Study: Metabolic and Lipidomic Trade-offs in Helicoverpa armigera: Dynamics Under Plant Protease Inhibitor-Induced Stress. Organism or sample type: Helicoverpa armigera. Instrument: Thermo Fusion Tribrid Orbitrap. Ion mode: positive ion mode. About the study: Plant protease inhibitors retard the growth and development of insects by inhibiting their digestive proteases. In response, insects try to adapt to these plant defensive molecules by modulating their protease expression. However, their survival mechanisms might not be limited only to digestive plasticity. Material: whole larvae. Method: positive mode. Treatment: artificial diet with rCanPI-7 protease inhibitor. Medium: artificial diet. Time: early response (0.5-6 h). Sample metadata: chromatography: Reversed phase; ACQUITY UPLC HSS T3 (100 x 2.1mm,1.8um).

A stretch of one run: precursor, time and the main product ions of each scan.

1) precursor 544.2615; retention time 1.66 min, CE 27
110.0207[41],120.9654[160],184.0721[395],185.0757[146],186.0764[85],207.9967[1000],337.2714[345],457.2295[58]

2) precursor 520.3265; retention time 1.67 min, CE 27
184.0725[1000],185.0755[406],186.0765[284]

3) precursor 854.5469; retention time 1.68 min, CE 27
86.0960[86],146.9809[433],335.2557[135],357.2377[106],481.2294[1000],540.3025[831]

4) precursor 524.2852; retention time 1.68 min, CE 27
337.2715[398],338.2749[303],339.2777[1000]

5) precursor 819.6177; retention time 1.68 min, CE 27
184.0721[1000],518.3207[124]

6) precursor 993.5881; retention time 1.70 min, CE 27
184.0721[1000],518.3207[135]

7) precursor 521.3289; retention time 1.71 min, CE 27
184.0722[1000],185.0757[517],186.0765[603],187.0799[131]

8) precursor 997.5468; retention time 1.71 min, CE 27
335.2557[1000],337.2713[59]

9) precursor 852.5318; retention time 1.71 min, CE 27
86.0960[80],146.9809[453],335.2556[164],357.2374[83],481.2294[1000],482.2303[41],540.3026[805]

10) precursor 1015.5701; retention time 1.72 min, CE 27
86.0959[75],146.9809[401],184.0722[59],335.2560[142],357.2376[110],481.2296[1000],540.3027[833]

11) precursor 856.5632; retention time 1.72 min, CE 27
86.0960[84],146.9809[436],335.2559[155],357.2377[109],481.2293[1000],482.2323[55],483.2352[46],540.3025[863],541.3053[51]

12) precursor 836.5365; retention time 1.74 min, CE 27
86.0960[83],146.9809[440],335.2558[150],357.2376[103],481.2294[1000],540.3026[834]

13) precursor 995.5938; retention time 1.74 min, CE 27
184.0721[1000],185.0755[170],186.0767[54],518.3204[46],519.3241[68],520.2373[157],520.3262[51]

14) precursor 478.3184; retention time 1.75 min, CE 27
200.1996[33],306.2772[543],335.2560[101],336.2593[79],337.2622[381],478.3188[1000]

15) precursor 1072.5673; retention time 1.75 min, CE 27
335.2558[1000]

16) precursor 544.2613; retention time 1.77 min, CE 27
110.0207[43],120.9654[136],184.0721[200],185.0756[72],186.0765[48],207.9967[1000],337.2715[349],457.2298[115],544.2620[43]

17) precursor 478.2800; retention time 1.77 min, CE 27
95.0851[41],200.1997[60],306.2772[1000],335.2560[214],336.2594[156],337.2622[775]

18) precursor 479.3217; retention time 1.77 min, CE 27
200.1998[13],201.2032[9],306.2771[33],307.2804[208],336.2592[41],337.2623[21],338.2649[70],479.3217[1000]

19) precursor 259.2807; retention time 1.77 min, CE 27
85.1005[7],86.1038[6],241.2704[76],259.2808[1000]

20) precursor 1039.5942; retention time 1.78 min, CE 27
184.0721[1000],481.2306[42],518.3207[143],540.3011[47]

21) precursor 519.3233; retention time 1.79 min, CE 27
104.1066[51],184.0725[1000],185.0753[242]

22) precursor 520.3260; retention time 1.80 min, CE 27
104.1065[78],184.0723[1000],185.0757[387],186.0764[274],502.3166[42],520.3273[51]

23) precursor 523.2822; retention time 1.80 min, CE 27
88.0389[44],337.2715[172],338.2748[1000]

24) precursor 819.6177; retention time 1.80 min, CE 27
104.1065[72],184.0721[1000],500.3101[57],518.3210[208]

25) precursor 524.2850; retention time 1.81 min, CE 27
88.0388[58],337.2715[397],338.2748[302],339.2777[1000]

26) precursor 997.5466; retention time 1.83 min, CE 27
335.2557[1000],337.2710[64]

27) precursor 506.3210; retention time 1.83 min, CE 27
184.0722[1000]

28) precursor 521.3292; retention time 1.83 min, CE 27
86.0960[43],104.1064[185],105.1098[82],184.0721[1000],185.0757[509],186.0764[604],187.0799[137],336.2592[40],337.2717[54],503.3193[96],521.3305[108]

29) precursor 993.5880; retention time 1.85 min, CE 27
104.1064[146],184.0721[1000],500.3107[81],518.3208[345]

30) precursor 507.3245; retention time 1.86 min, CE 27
184.0721[1000],185.0756[265]

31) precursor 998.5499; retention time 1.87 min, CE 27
148.8214[42],148.8411[78],148.8516[58],184.0724[58],335.2558[1000],336.2592[782],337.2717[79],338.2744[61],458.2631[41],476.2740[60]

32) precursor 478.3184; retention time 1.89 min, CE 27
95.0850[6],200.1995[23],219.1729[7],306.2770[156],335.2558[33],336.2590[29],337.2619[124],478.3185[1000]

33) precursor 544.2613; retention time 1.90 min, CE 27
110.0207[46],120.9654[147],184.0721[89],207.9967[1000],337.2714[366],359.2535[41],439.2191[127],457.2295[383],544.2610[130]

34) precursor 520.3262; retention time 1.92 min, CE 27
104.1064[271],105.1097[89],184.0721[1000],185.0756[397],186.0764[258],337.2720[43],459.1851[59],502.3165[91],520.3268[142]

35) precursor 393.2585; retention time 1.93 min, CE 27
126.0516[9],290.2437[12],335.3007[15],376.2564[28],393.2583[1000]

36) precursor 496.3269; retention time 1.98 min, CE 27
184.0722[1000],185.0757[419],186.0764[312]

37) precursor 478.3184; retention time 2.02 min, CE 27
95.0846[14],200.1994[26],306.2770[298],335.2556[46],336.2591[31],337.2612[183],478.3184[1000]

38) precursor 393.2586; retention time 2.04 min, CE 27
376.2567[22],393.2584[1000]

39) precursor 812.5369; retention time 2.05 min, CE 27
86.0959[91],146.9809[403],184.0719[43],311.2557[168],457.2295[1000],458.2319[70],459.2373[43],516.3025[896],517.3060[47]

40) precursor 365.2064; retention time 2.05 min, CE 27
166.9063[410],203.0519[635],209.1143[606],221.1140[1000],235.1300[453],239.1241[538],259.8979[473],262.7384[410],277.1396[964],365.2062[700]

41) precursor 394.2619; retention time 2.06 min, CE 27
111.9866[7],225.1425[7],240.9642[7],377.2599[30],394.2618[1000]

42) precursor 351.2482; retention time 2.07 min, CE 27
153.0876[6],351.2482[1000]

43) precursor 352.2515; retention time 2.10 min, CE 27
173.5029[11],352.2515[1000]

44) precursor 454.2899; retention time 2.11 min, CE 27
282.2772[1000]

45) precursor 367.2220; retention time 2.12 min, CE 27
171.0636[536],346.2572[571],367.2204[1000]

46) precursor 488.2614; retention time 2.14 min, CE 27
353.1722[130],395.1825[1000]

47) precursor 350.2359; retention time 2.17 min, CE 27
80.9441[41],85.1005[105],117.0904[67],139.9159[41],151.0958[49],153.8966[47],207.0999[139],350.2361[1000]

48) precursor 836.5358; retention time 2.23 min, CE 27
86.0960[87],146.9809[446],184.0721[56],337.2712[146],359.2538[80],483.2451[1000],542.3183[812]

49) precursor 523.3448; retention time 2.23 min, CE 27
184.0725[1000],185.0757[551],186.0766[665],187.0799[140],338.2752[52]

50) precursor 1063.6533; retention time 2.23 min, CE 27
86.0960[181],146.9809[762],147.9841[44],184.0721[124],337.2715[144],338.2749[152],359.2534[70],360.2563[46],483.2450[899],484.2485[1000],485.2511[505],542.3184[659],543.3216[843],544.3245[549]

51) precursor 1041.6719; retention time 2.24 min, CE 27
184.0723[1000],185.0756[182],186.0764[52],520.3367[62],521.3400[86],522.3428[57]

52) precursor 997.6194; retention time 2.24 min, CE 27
184.0723[1000],520.3368[155]

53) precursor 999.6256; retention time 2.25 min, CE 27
184.0721[1000],185.0756[195],186.0764[63],337.2714[42],520.3364[48],521.3397[77],522.3424[58]

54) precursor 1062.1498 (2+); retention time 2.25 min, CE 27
146.9809[92],483.2451[479],484.2486[44],542.3183[1000],543.3217[116]

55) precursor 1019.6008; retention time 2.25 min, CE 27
86.0960[81],146.9809[373],184.0722[99],337.2713[157],359.2533[75],483.2450[1000],542.3183[922]

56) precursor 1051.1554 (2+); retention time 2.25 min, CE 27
86.0960[80],104.1064[253],146.9808[73],184.0721[1000],198.0876[131],337.2715[79],483.2451[351],484.2488[54],502.3255[77],520.3365[344],521.3395[77],531.3207[55],542.3183[701],543.3210[125],790.9851[77],791.4850[76],1051.1512[96]

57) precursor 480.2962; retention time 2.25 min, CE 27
308.2934[91],337.2716[271],338.2750[212],339.2777[1000]

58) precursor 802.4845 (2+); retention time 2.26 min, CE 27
86.0960[72],146.9809[349],337.2715[135],359.2526[56],483.2451[799],484.2485[165],542.3182[1000],543.3213[235]

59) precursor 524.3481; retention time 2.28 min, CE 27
184.0722[357],185.0757[236],186.0765[376],187.0799[138],188.0808[41],339.2871[1000]

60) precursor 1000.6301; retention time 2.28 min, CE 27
184.0721[1000],185.0757[247],186.0765[143],337.2714[49],521.3396[63],522.3425[70],523.3448[41]

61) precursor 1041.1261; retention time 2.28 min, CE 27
184.0725[1000],185.0755[110],520.3373[99],521.3406[100]

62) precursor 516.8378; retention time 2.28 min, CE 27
104.1063[187],146.9807[330],151.9349[131],179.9809[546],211.9658[147],218.9085[151],311.2598[173],455.1841[588],456.1887[307],457.2297[476],473.1968[1000],474.1972[563]

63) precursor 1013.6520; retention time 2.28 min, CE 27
104.1064[89],184.0722[1000],494.3209[158],520.3375[92]

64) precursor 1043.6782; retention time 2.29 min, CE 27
184.0721[1000],185.0756[180],186.0764[127],520.3365[71],521.3394[45],522.3429[43]

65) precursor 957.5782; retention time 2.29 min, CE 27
337.2715[1000],338.2749[972],339.2777[460]

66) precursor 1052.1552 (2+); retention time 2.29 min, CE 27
86.0959[87],104.1064[409],146.9808[91],173.4959[75],184.0721[1000],185.0756[102],198.0877[192],337.2717[93],483.2451[315],484.2485[126],502.3279[64],520.3364[194],521.3389[185],542.3184[566],543.3211[292],544.3254[70],791.9887[148],1052.1570[81]

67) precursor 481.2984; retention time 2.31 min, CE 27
308.2935[50],309.2963[355],337.2716[75],338.2749[634],339.2777[267],340.2805[1000]

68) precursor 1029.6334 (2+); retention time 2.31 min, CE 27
104.1065[65],146.9809[59],173.5030[81],184.0722[1000],483.2457[282],502.3256[63],520.3363[347],542.3184[622],543.3224[76]

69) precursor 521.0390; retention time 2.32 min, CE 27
184.0723[1000],185.0756[162]

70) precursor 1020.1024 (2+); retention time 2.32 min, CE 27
146.9809[91],184.0721[66],483.2451[449],484.2487[41],542.3184[1000],543.3215[125]

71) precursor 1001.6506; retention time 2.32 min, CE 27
184.0721[534],185.0757[67],186.0764[55],337.2713[1000],339.2872[49]

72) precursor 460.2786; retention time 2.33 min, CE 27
155.0092[870],262.2050[661],263.2351[626],278.8262[502],306.2764[1000],322.0049[530],339.7157[531]

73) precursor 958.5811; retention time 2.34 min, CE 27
337.2715[748],338.2748[1000],339.2777[583],340.2809[253]

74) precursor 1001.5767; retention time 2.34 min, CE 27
184.0722[482],185.0757[59],186.0764[46],337.2715[1000],339.2881[49]
